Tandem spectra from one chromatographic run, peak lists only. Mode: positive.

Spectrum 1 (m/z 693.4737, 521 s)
693.475	100.0
693.349	0.7

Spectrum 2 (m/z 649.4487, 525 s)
649.448	100.0
648.392	3.3

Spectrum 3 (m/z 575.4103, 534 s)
575.411	100.0
541.349	5.3

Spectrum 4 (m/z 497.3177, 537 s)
497.317	100.0
144.078	12.0
333.185	6.7
166.092	6.2
481.255	6.1
133.086	5.3

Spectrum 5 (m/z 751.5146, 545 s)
751.514	100.0

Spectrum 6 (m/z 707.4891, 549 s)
707.487	100.0

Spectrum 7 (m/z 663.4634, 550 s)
663.464	100.0
661.411	3.3

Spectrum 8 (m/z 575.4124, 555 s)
575.411	100.0
575.314	0.7

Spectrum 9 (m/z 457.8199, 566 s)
333.189	100.0
377.217	88.6
133.086	81.6
177.112	79.6
289.162	62.4
233.068	62.0
277.092	62.0
174.071	44.1
437.232	43.3

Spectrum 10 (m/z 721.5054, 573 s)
721.505	100.0

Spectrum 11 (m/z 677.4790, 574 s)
677.478	100.0

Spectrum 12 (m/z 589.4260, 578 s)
589.427	100.0

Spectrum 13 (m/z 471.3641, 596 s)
471.363	100.0

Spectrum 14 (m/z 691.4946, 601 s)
691.494	100.0

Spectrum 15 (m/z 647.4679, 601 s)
647.469	100.0
177.114	4.6

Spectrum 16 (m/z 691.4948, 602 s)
691.494	100.0

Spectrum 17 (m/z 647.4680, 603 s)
647.469	100.0

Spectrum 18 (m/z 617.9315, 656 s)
615.444	100.0
144.079	59.4
133.087	50.7
177.112	43.5
166.093	23.3
221.138	21.6
377.216	20.4

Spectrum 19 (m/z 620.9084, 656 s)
620.908	100.0
177.113	12.4

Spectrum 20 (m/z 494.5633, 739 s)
494.563	100.0
270.311	5.2

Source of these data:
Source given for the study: Homo sapiens
Acquired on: maXis
Preparation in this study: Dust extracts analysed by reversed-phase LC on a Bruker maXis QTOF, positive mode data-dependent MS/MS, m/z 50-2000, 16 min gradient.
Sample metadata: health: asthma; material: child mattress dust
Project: Mattress Dust
MassIVE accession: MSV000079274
